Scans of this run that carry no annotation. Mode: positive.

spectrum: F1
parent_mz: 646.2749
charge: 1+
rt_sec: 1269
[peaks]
moz=184.034 rel=169
moz=225.935 rel=642
moz=305.979 rel=180
moz=346.071 rel=78
moz=504.462 rel=100
moz=505.418 rel=690
moz=506.376 rel=663
moz=507.464 rel=87
moz=544.367 rel=105
moz=585.464 rel=71
moz=586.467 rel=134
moz=587.384 rel=104
moz=602.493 rel=1000
moz=603.413 rel=128
moz=611.496 rel=65
moz=628.349 rel=722
moz=629.513 rel=169
moz=637.235 rel=195

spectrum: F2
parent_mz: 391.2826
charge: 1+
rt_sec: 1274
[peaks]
moz=113.057 rel=330
moz=148.980 rel=896
moz=166.961 rel=184
moz=195.154 rel=60
moz=261.101 rel=197
moz=279.123 rel=1000
moz=373.309 rel=108

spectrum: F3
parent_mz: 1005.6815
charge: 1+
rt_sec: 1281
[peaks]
moz=421.209 rel=343
moz=464.513 rel=458
moz=482.419 rel=778
moz=496.540 rel=412
moz=524.622 rel=797
moz=533.528 rel=390
moz=678.336 rel=468
moz=700.398 rel=434
moz=833.956 rel=430
moz=859.892 rel=578
moz=875.700 rel=426
moz=884.473 rel=473
moz=918.827 rel=403
moz=929.666 rel=343
moz=946.787 rel=1000
moz=973.874 rel=428
moz=987.345 rel=542
moz=988.193 rel=435

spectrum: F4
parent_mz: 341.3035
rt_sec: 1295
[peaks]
moz=95.038 rel=327
moz=109.098 rel=132
moz=111.108 rel=146
moz=123.126 rel=86
moz=137.077 rel=199
moz=209.057 rel=89
moz=253.167 rel=82
moz=263.309 rel=95
moz=265.281 rel=210
moz=267.232 rel=419
moz=281.237 rel=749
moz=283.192 rel=864
moz=285.210 rel=733
moz=295.307 rel=147
moz=296.212 rel=106
moz=299.219 rel=450
moz=323.221 rel=1000
moz=324.271 rel=116

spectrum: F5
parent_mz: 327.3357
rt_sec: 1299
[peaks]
moz=98.984 rel=1000
moz=174.991 rel=225

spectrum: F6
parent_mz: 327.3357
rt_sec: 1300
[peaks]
moz=174.921 rel=85
moz=251.043 rel=1000
moz=252.043 rel=47
moz=253.149 rel=85
moz=267.208 rel=120
moz=285.205 rel=41
moz=295.353 rel=42
moz=309.209 rel=213
moz=310.171 rel=71

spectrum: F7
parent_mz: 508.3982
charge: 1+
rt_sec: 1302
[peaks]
moz=307.173 rel=245
moz=367.339 rel=87
moz=445.318 rel=1000
moz=448.328 rel=142
moz=449.310 rel=43
moz=463.314 rel=319
moz=490.390 rel=72

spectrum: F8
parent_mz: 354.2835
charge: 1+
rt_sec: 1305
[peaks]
moz=103.066 rel=1000
moz=175.066 rel=725
moz=295.309 rel=78
moz=309.166 rel=45
moz=313.183 rel=75
moz=336.363 rel=163
moz=337.264 rel=373

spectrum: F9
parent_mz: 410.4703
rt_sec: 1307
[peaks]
moz=123.075 rel=59
moz=216.952 rel=1000
moz=347.298 rel=57
moz=350.198 rel=116
moz=365.313 rel=119
moz=392.262 rel=335
moz=393.166 rel=209

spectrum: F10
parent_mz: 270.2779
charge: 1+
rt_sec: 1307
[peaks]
moz=158.153 rel=100
moz=252.231 rel=21
moz=270.278 rel=1000

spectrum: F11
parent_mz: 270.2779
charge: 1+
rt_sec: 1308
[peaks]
moz=128.152 rel=41
moz=184.097 rel=44
moz=196.123 rel=49
moz=210.058 rel=51
moz=225.077 rel=83
moz=226.235 rel=43
moz=228.148 rel=48
moz=234.230 rel=183
moz=235.145 rel=124
moz=252.150 rel=1000
moz=253.186 rel=547

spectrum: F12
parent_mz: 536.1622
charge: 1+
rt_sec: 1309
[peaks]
moz=104.107 rel=71
moz=147.065 rel=43
moz=149.044 rel=708
moz=167.055 rel=161
moz=184.072 rel=126
moz=221.083 rel=121
moz=223.062 rel=79
moz=225.042 rel=77
moz=239.094 rel=70
moz=281.050 rel=762
moz=299.061 rel=1000
moz=326.964 rel=90
moz=341.016 rel=83
moz=344.975 rel=354
moz=359.027 rel=149
moz=415.035 rel=172

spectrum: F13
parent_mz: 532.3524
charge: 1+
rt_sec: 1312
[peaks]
moz=431.190 rel=239
moz=487.312 rel=1000
moz=515.421 rel=44

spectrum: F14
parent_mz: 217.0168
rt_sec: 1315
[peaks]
moz=111.125 rel=170
moz=114.950 rel=117
moz=117.996 rel=71
moz=129.075 rel=79
moz=133.104 rel=113
moz=145.811 rel=53
moz=147.081 rel=261
moz=155.082 rel=711
moz=155.958 rel=60
moz=156.991 rel=777
moz=157.945 rel=262
moz=173.116 rel=1000
moz=175.099 rel=265
moz=175.947 rel=719
moz=185.017 rel=86
moz=189.030 rel=45
moz=199.114 rel=968
moz=200.086 rel=50

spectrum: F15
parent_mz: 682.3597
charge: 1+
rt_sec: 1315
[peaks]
moz=184.073 rel=356
moz=185.076 rel=54
moz=322.014 rel=45
moz=525.178 rel=212
moz=581.240 rel=1000
moz=619.288 rel=41
moz=637.303 rel=597

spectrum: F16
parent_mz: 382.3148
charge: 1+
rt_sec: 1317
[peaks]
moz=103.040 rel=1000
moz=175.122 rel=573
moz=322.243 rel=111
moz=327.188 rel=42
moz=337.254 rel=367
moz=338.240 rel=62
moz=340.318 rel=82
moz=341.247 rel=77
moz=346.356 rel=99
moz=347.307 rel=80
moz=364.288 rel=593
moz=365.214 rel=209

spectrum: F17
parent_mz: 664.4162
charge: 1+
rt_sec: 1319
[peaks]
moz=184.027 rel=1000
moz=479.444 rel=46
moz=523.534 rel=111
moz=608.443 rel=106
moz=629.620 rel=54
moz=646.482 rel=174
moz=647.551 rel=74

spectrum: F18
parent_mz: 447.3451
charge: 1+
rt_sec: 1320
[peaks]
moz=141.039 rel=712
moz=149.038 rel=50
moz=289.075 rel=1000
moz=307.158 rel=318
moz=311.368 rel=53
moz=313.308 rel=82
moz=342.148 rel=50
moz=343.089 rel=52
moz=384.347 rel=91
moz=387.257 rel=152
moz=391.061 rel=48
moz=401.448 rel=56
moz=402.318 rel=77
moz=403.381 rel=68
moz=411.204 rel=54
moz=429.286 rel=444
moz=430.332 rel=101
moz=431.087 rel=798

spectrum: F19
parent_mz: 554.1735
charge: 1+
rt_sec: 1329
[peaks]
moz=371.092 rel=833
moz=473.252 rel=83
moz=491.486 rel=197
moz=494.270 rel=61
moz=509.374 rel=203
moz=519.150 rel=98
moz=536.468 rel=317
moz=537.504 rel=1000

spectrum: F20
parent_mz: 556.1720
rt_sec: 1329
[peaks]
moz=313.265 rel=109
moz=371.223 rel=134
moz=372.049 rel=334
moz=373.104 rel=636
moz=421.332 rel=128
moz=457.364 rel=214
moz=475.433 rel=295
moz=492.709 rel=217
moz=493.523 rel=701
moz=498.432 rel=192
moz=510.795 rel=139
moz=511.479 rel=363
moz=521.197 rel=316
moz=524.316 rel=144
moz=537.456 rel=174
moz=538.447 rel=1000
moz=539.434 rel=815
moz=548.013 rel=127

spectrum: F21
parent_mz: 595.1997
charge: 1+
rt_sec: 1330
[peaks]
moz=295.273 rel=91
moz=317.226 rel=83
moz=339.341 rel=144
moz=373.062 rel=94
moz=454.448 rel=271
moz=488.171 rel=89
moz=497.473 rel=99
moz=519.456 rel=107
moz=531.228 rel=100
moz=532.317 rel=93
moz=535.583 rel=589
moz=537.437 rel=180
moz=549.665 rel=147
moz=550.577 rel=152
moz=576.686 rel=267
moz=577.547 rel=1000
moz=578.520 rel=114
moz=579.424 rel=97

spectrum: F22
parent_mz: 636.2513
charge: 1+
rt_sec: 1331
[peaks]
moz=184.141 rel=485
moz=305.300 rel=151
moz=353.342 rel=148
moz=355.160 rel=116
moz=371.142 rel=1000
moz=451.491 rel=98
moz=495.464 rel=153
moz=519.243 rel=126
moz=524.542 rel=375
moz=573.536 rel=102
moz=575.495 rel=109
moz=576.460 rel=95
moz=579.426 rel=114
moz=591.450 rel=625
moz=592.532 rel=104
moz=617.761 rel=363
moz=618.505 rel=593
moz=619.649 rel=132

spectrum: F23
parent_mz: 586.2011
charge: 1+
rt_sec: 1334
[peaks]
moz=225.082 rel=58
moz=356.997 rel=71
moz=359.055 rel=44
moz=371.088 rel=94
moz=372.072 rel=221
moz=373.070 rel=939
moz=374.060 rel=541
moz=375.076 rel=1000
moz=523.151 rel=338

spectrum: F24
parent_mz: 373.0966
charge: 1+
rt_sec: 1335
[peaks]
moz=106.086 rel=42
moz=268.994 rel=143
moz=283.048 rel=49
moz=283.260 rel=76
moz=285.008 rel=280
moz=286.009 rel=167
moz=287.005 rel=1000
moz=301.058 rel=46
moz=357.066 rel=730

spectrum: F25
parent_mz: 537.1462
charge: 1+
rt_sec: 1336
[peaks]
moz=184.052 rel=60
moz=281.155 rel=80
moz=283.124 rel=173
moz=493.437 rel=105
moz=505.081 rel=257
moz=519.613 rel=74
moz=520.533 rel=278
moz=521.268 rel=1000

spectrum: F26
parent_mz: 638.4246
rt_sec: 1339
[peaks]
moz=100.112 rel=993
moz=101.115 rel=61
moz=184.072 rel=199
moz=393.083 rel=41
moz=497.383 rel=42
moz=525.178 rel=69
moz=526.180 rel=235
moz=581.239 rel=114
moz=582.243 rel=1000

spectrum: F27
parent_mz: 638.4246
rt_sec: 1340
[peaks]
moz=373.101 rel=42
moz=497.520 rel=65
moz=575.499 rel=46
moz=581.271 rel=159
moz=582.260 rel=1000
moz=583.174 rel=48
moz=593.424 rel=77
moz=620.366 rel=108

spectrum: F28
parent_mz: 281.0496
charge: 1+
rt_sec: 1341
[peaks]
moz=169.150 rel=57
moz=179.080 rel=40
moz=205.166 rel=42
moz=207.122 rel=76
moz=221.233 rel=91
moz=223.211 rel=91
moz=235.232 rel=75
moz=237.250 rel=40
moz=239.117 rel=115
moz=245.201 rel=296
moz=253.124 rel=81
moz=262.268 rel=98
moz=263.189 rel=1000
moz=264.181 rel=235

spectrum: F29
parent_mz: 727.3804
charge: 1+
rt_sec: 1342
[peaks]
moz=184.098 rel=153
moz=335.147 rel=53
moz=379.347 rel=52
moz=471.205 rel=87
moz=513.270 rel=53
moz=597.418 rel=52
moz=607.710 rel=240
moz=629.646 rel=857
moz=640.422 rel=65
moz=664.501 rel=81
moz=667.612 rel=142
moz=668.487 rel=109
moz=669.600 rel=1000
moz=682.566 rel=86
moz=683.651 rel=66
moz=708.474 rel=54
moz=709.420 rel=433
moz=710.389 rel=118

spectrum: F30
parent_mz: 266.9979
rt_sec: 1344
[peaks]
moz=98.984 rel=11
moz=116.967 rel=6
moz=169.085 rel=13
moz=239.199 rel=5
moz=249.182 rel=21
moz=250.966 rel=22
moz=251.973 rel=8
moz=266.998 rel=1000

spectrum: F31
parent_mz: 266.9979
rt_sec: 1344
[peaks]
moz=123.096 rel=101
moz=147.125 rel=44
moz=155.111 rel=40
moz=169.144 rel=136
moz=191.201 rel=54
moz=193.204 rel=46
moz=203.151 rel=69
moz=207.113 rel=62
moz=209.205 rel=62
moz=211.121 rel=197
moz=221.224 rel=107
moz=231.249 rel=132
moz=249.234 rel=1000

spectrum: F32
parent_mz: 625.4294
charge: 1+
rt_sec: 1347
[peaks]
moz=219.219 rel=675
moz=339.354 rel=377
moz=439.413 rel=179
moz=440.451 rel=868
moz=483.566 rel=187
moz=484.578 rel=458
moz=549.473 rel=206
moz=562.512 rel=210
moz=564.485 rel=228
moz=565.323 rel=228
moz=566.249 rel=168
moz=567.442 rel=215
moz=579.647 rel=185
moz=580.576 rel=188
moz=589.624 rel=215
moz=606.687 rel=417
moz=607.425 rel=1000
moz=608.461 rel=650

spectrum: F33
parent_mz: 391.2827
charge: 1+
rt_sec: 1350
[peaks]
moz=113.028 rel=353
moz=149.009 rel=973
moz=166.991 rel=218
moz=261.027 rel=255
moz=279.120 rel=1000
moz=373.311 rel=146

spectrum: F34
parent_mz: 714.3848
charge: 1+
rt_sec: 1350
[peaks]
moz=147.116 rel=41
moz=181.025 rel=405
moz=184.072 rel=286
moz=189.030 rel=85
moz=227.045 rel=87
moz=245.092 rel=132
moz=283.108 rel=205
moz=313.118 rel=666
moz=369.181 rel=1000
moz=501.142 rel=59
moz=557.203 rel=586
moz=613.266 rel=547
moz=669.329 rel=151

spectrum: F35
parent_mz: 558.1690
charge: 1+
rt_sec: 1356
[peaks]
moz=313.147 rel=320
moz=373.291 rel=209
moz=375.125 rel=200
moz=425.292 rel=181
moz=459.464 rel=252
moz=477.472 rel=173
moz=482.133 rel=178
moz=495.394 rel=535
moz=498.153 rel=242
moz=499.230 rel=164
moz=500.372 rel=162
moz=502.301 rel=171
moz=512.487 rel=257
moz=513.503 rel=358
moz=539.546 rel=347
moz=540.409 rel=992
moz=541.411 rel=1000
moz=549.018 rel=200

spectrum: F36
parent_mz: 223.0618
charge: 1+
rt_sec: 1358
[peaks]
moz=177.005 rel=121
moz=205.150 rel=134
moz=207.021 rel=1000
moz=209.141 rel=55

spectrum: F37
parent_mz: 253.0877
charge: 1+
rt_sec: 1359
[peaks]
moz=123.117 rel=64
moz=125.094 rel=55
moz=165.142 rel=51
moz=175.063 rel=57
moz=193.115 rel=185
moz=194.015 rel=62
moz=195.048 rel=552
moz=197.162 rel=49
moz=207.266 rel=113
moz=209.132 rel=51
moz=211.035 rel=621
moz=217.156 rel=150
moz=235.165 rel=1000

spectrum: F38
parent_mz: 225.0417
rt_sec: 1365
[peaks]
moz=137.050 rel=66
moz=141.025 rel=100
moz=151.080 rel=59
moz=155.135 rel=46
moz=165.060 rel=84
moz=179.145 rel=136
moz=182.956 rel=217
moz=189.140 rel=152
moz=197.054 rel=69
moz=207.070 rel=1000
moz=208.059 rel=64
moz=208.963 rel=734

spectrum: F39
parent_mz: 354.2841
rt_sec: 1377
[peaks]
moz=103.086 rel=1000
moz=175.076 rel=694
moz=267.031 rel=99
moz=336.417 rel=116
moz=337.267 rel=344

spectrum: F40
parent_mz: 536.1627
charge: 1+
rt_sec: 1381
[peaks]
moz=149.044 rel=561
moz=167.055 rel=132
moz=221.083 rel=114
moz=223.062 rel=107
moz=239.094 rel=64
moz=281.050 rel=744
moz=299.060 rel=1000
moz=326.964 rel=49
moz=341.016 rel=102
moz=344.975 rel=239
moz=359.027 rel=134
moz=415.035 rel=414

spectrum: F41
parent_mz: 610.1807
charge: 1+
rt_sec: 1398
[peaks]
moz=149.044 rel=155
moz=184.072 rel=99
moz=221.083 rel=244
moz=239.094 rel=139
moz=281.050 rel=126
moz=285.008 rel=302
moz=299.060 rel=176
moz=344.974 rel=40
moz=355.068 rel=1000
moz=400.982 rel=106
moz=415.035 rel=93
moz=418.994 rel=64

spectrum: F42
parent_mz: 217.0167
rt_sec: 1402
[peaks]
moz=98.975 rel=20
moz=111.044 rel=121
moz=114.091 rel=19
moz=147.115 rel=17
moz=155.069 rel=381
moz=161.131 rel=18
moz=173.080 rel=222
moz=175.111 rel=21
moz=175.985 rel=61
moz=199.096 rel=35
moz=217.017 rel=1000

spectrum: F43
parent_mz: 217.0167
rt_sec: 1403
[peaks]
moz=111.098 rel=240
moz=114.130 rel=87
moz=121.102 rel=134
moz=129.039 rel=171
moz=130.057 rel=60
moz=133.133 rel=54
moz=143.953 rel=52
moz=146.035 rel=59
moz=155.072 rel=1000
moz=155.868 rel=53
moz=157.083 rel=833
moz=158.098 rel=64
moz=161.145 rel=366
moz=173.067 rel=843
moz=176.028 rel=784
moz=185.217 rel=117
moz=199.086 rel=921
moz=200.141 rel=462

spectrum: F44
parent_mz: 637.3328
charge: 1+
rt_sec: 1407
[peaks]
moz=165.030 rel=163
moz=241.061 rel=78
moz=297.124 rel=125
moz=353.186 rel=1000
moz=393.085 rel=65
moz=525.159 rel=104
moz=525.223 rel=230
moz=581.211 rel=157
moz=581.285 rel=820
moz=637.340 rel=827

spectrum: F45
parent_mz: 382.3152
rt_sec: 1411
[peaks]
moz=103.042 rel=1000
moz=175.068 rel=367
moz=269.113 rel=45
moz=270.048 rel=50
moz=283.180 rel=40
moz=322.275 rel=100
moz=323.168 rel=43
moz=337.123 rel=294
moz=341.251 rel=61
moz=346.418 rel=68
moz=347.237 rel=55
moz=364.242 rel=492
moz=365.200 rel=260

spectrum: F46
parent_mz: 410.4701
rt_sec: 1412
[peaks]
moz=97.049 rel=80
moz=123.052 rel=107
moz=165.180 rel=51
moz=216.939 rel=1000
moz=278.265 rel=42
moz=328.265 rel=45
moz=347.265 rel=148
moz=350.250 rel=240
moz=364.356 rel=155
moz=365.275 rel=621
moz=367.229 rel=63
moz=369.162 rel=94
moz=374.272 rel=98
moz=392.275 rel=681
moz=393.330 rel=468

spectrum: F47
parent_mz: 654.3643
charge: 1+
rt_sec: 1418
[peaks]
moz=469.437 rel=58
moz=513.414 rel=70
moz=556.493 rel=46
moz=573.586 rel=44
moz=591.476 rel=103
moz=598.355 rel=59
moz=609.644 rel=84
moz=611.416 rel=52
moz=636.472 rel=177
moz=637.391 rel=1000

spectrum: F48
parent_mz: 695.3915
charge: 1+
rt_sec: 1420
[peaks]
moz=162.029 rel=45
moz=184.072 rel=352
moz=278.256 rel=40
moz=353.186 rel=292
moz=395.246 rel=40
moz=444.931 rel=41
moz=525.209 rel=51
moz=581.277 rel=523
moz=637.339 rel=1000
moz=675.531 rel=48
moz=677.784 rel=50

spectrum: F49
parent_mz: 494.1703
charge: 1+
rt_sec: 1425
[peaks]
moz=184.091 rel=111
moz=307.224 rel=62
moz=364.376 rel=43
moz=431.432 rel=242
moz=433.414 rel=48
moz=434.455 rel=40
moz=445.112 rel=79
moz=447.510 rel=50
moz=448.819 rel=158
moz=449.447 rel=1000
moz=458.547 rel=45
moz=459.455 rel=50
moz=467.767 rel=41
moz=475.426 rel=204
moz=476.370 rel=438
moz=477.431 rel=107

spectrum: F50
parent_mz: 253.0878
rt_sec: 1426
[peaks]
moz=137.151 rel=44
moz=168.941 rel=106
moz=175.016 rel=54
moz=193.057 rel=103
moz=195.024 rel=611
moz=197.213 rel=55
moz=207.198 rel=83
moz=210.975 rel=736
moz=217.271 rel=149
moz=235.177 rel=1000

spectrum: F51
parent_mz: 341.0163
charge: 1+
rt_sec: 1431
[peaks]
moz=324.985 rel=375
moz=341.017 rel=1000

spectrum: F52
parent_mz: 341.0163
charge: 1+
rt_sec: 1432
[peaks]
moz=109.084 rel=82
moz=123.026 rel=114
moz=137.117 rel=122
moz=235.189 rel=93
moz=239.278 rel=81
moz=267.319 rel=171
moz=281.305 rel=743
moz=283.132 rel=86
moz=285.140 rel=317
moz=295.186 rel=182
moz=296.234 rel=333
moz=299.074 rel=534
moz=305.277 rel=236
moz=309.300 rel=146
moz=322.326 rel=207
moz=323.232 rel=936
moz=324.870 rel=1000
moz=326.000 rel=551

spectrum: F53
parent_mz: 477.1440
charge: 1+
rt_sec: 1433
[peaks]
moz=155.184 rel=106
moz=193.168 rel=62
moz=283.204 rel=66
moz=345.319 rel=78
moz=403.298 rel=126
moz=414.385 rel=108
moz=415.421 rel=119
moz=417.331 rel=79
moz=418.717 rel=68
moz=419.442 rel=148
moz=420.244 rel=66
moz=421.395 rel=94
moz=432.397 rel=139
moz=433.433 rel=103
moz=441.493 rel=172
moz=458.523 rel=160
moz=459.416 rel=1000
moz=460.385 rel=579

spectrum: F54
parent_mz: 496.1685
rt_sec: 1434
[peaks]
moz=104.107 rel=495
moz=184.072 rel=1000
moz=355.319 rel=125
moz=478.327 rel=122

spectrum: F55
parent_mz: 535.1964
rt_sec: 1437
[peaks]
moz=327.235 rel=114
moz=341.149 rel=90
moz=405.369 rel=121
moz=423.311 rel=77
moz=431.451 rel=101
moz=446.479 rel=91
moz=447.454 rel=103
moz=459.286 rel=87
moz=460.977 rel=90
moz=475.433 rel=391
moz=477.302 rel=219
moz=478.515 rel=109
moz=489.407 rel=79
moz=490.403 rel=331
moz=516.494 rel=312
moz=517.400 rel=1000
moz=518.132 rel=132
moz=526.899 rel=167

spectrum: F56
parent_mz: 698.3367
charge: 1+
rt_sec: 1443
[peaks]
moz=99.026 rel=131
moz=184.072 rel=136
moz=255.022 rel=42
moz=329.096 rel=287
moz=352.999 rel=99
moz=409.061 rel=278
moz=485.094 rel=116
moz=541.154 rel=1000
moz=597.216 rel=967
moz=653.278 rel=216

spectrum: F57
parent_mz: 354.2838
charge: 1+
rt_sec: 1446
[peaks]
moz=103.043 rel=1000
moz=175.054 rel=668
moz=267.002 rel=61
moz=309.323 rel=40
moz=336.323 rel=108
moz=337.254 rel=305

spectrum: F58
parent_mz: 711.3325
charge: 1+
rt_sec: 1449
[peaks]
moz=383.283 rel=156
moz=423.378 rel=110
moz=482.352 rel=142
moz=526.539 rel=123
moz=570.515 rel=363
moz=580.726 rel=145
moz=613.646 rel=263
moz=623.341 rel=128
moz=634.624 rel=124
moz=638.478 rel=178
moz=645.407 rel=120
moz=651.411 rel=177
moz=653.416 rel=215
moz=666.757 rel=116
moz=667.471 rel=116
moz=675.617 rel=213
moz=693.274 rel=1000
moz=694.029 rel=227

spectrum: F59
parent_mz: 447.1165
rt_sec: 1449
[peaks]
moz=149.022 rel=61
moz=149.044 rel=357
moz=151.041 rel=101
moz=167.054 rel=70
moz=326.981 rel=74
moz=341.018 rel=124
moz=342.016 rel=103
moz=343.014 rel=660
moz=359.027 rel=216
moz=360.027 rel=173
moz=361.025 rel=1000
moz=431.087 rel=61

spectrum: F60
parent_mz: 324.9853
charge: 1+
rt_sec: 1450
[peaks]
moz=151.180 rel=60
moz=179.179 rel=49
moz=193.127 rel=60
moz=227.258 rel=52
moz=237.178 rel=94
moz=251.201 rel=59
moz=265.292 rel=103
moz=267.149 rel=121
moz=268.138 rel=62
moz=269.043 rel=48
moz=271.226 rel=51
moz=279.229 rel=92
moz=280.253 rel=58
moz=283.134 rel=106
moz=289.238 rel=156
moz=306.290 rel=206
moz=307.213 rel=1000

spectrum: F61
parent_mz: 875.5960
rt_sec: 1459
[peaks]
moz=311.206 rel=58
moz=575.858 rel=76
moz=615.623 rel=54
moz=675.433 rel=54
moz=690.598 rel=453
moz=691.245 rel=61
moz=701.721 rel=70
moz=734.689 rel=91
moz=739.848 rel=54
moz=761.394 rel=94
moz=788.583 rel=96
moz=789.802 rel=126
moz=815.779 rel=86
moz=817.659 rel=762
moz=839.677 rel=121
moz=856.684 rel=65
moz=857.677 rel=1000
moz=858.836 rel=192

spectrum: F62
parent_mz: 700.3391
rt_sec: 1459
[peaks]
moz=97.912 rel=66
moz=104.106 rel=74
moz=184.072 rel=566
moz=442.748 rel=56
moz=462.098 rel=54
moz=492.778 rel=63
moz=517.387 rel=153
moz=543.155 rel=364
moz=570.957 rel=68
moz=598.227 rel=86
moz=599.220 rel=1000
moz=655.283 rel=778

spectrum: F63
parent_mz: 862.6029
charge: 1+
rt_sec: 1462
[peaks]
moz=120.965 rel=74
moz=184.072 rel=1000
moz=207.997 rel=710
moz=655.560 rel=125
moz=677.544 rel=129
moz=775.520 rel=110

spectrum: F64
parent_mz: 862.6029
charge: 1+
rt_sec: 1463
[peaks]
moz=655.560 rel=63
moz=677.682 rel=192
moz=761.438 rel=105
moz=775.558 rel=144
moz=817.533 rel=1000
moz=818.170 rel=41
moz=844.603 rel=219

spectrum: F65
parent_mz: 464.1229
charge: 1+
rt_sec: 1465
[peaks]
moz=113.072 rel=47
moz=123.114 rel=62
moz=307.146 rel=80
moz=310.377 rel=90
moz=334.233 rel=108
moz=401.377 rel=109
moz=403.307 rel=50
moz=404.357 rel=65
moz=405.271 rel=51
moz=406.292 rel=57
moz=418.724 rel=58
moz=419.346 rel=470
moz=421.476 rel=44
moz=445.438 rel=337
moz=446.340 rel=635
moz=447.162 rel=1000
moz=448.012 rel=60

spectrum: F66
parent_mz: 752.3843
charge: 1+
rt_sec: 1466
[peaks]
moz=100.112 rel=1000
moz=116.055 rel=43
moz=184.072 rel=373
moz=222.885 rel=40
moz=268.126 rel=43
moz=300.306 rel=47
moz=302.946 rel=55
moz=304.287 rel=48
moz=330.732 rel=54
moz=369.181 rel=282
moz=447.164 rel=97
moz=698.868 rel=49

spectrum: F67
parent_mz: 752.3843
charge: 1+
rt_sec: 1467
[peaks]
moz=364.262 rel=57
moz=369.196 rel=68
moz=611.452 rel=141
moz=653.373 rel=1000
moz=654.561 rel=41
moz=734.344 rel=141
moz=735.535 rel=45

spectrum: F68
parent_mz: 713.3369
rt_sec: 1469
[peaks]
moz=369.234 rel=88
moz=370.282 rel=98
moz=371.247 rel=78
moz=539.462 rel=42
moz=566.356 rel=42
moz=572.490 rel=84
moz=599.456 rel=47
moz=615.588 rel=203
moz=628.382 rel=50
moz=637.332 rel=42
moz=650.668 rel=49
moz=653.627 rel=104
moz=654.553 rel=220
moz=655.416 rel=1000
moz=695.510 rel=212

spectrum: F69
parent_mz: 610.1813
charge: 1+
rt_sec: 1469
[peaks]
moz=149.044 rel=200
moz=184.073 rel=72
moz=221.083 rel=327
moz=239.094 rel=155
moz=266.998 rel=47
moz=281.050 rel=153
moz=285.008 rel=361
moz=299.060 rel=233
moz=344.975 rel=66
moz=355.068 rel=1000
moz=400.983 rel=132
moz=415.035 rel=113
moz=418.993 rel=77

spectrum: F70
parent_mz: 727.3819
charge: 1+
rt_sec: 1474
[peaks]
moz=369.211 rel=145
moz=370.249 rel=65
moz=607.699 rel=43
moz=629.599 rel=175
moz=653.338 rel=223
moz=654.386 rel=1000
moz=667.455 rel=43
moz=668.769 rel=94
moz=669.380 rel=577
moz=709.560 rel=99

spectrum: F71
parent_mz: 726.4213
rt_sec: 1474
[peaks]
moz=184.072 rel=291
moz=369.181 rel=1000
moz=447.169 rel=241
moz=543.488 rel=62
moz=621.308 rel=52
moz=653.332 rel=58

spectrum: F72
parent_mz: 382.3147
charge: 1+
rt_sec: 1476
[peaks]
moz=103.022 rel=1000
moz=175.035 rel=651
moz=266.192 rel=45
moz=269.177 rel=43
moz=319.317 rel=58
moz=322.073 rel=66
moz=337.314 rel=439
moz=338.225 rel=41
moz=346.226 rel=147
moz=364.287 rel=560
moz=365.324 rel=216

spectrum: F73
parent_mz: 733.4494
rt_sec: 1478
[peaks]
moz=183.971 rel=1000
moz=184.959 rel=207
moz=501.381 rel=54
moz=548.555 rel=53
moz=592.701 rel=47
moz=604.467 rel=53
moz=635.575 rel=213
moz=673.538 rel=91
moz=674.673 rel=62
moz=675.691 rel=41
moz=676.960 rel=43
moz=688.309 rel=52
moz=715.630 rel=337
moz=716.601 rel=170

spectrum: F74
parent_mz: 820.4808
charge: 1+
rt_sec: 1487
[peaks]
moz=97.064 rel=58
moz=184.072 rel=1000
moz=313.272 rel=113
moz=341.299 rel=53
moz=637.437 rel=49
moz=679.484 rel=79

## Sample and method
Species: Mus musculus
MS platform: LTQ Orbitrap Velos Pro
This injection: time: 7 days; method: lipidomics LC-MS/MS positive mode, LTQ Orbitrap Velos Pro; material: lung
Title: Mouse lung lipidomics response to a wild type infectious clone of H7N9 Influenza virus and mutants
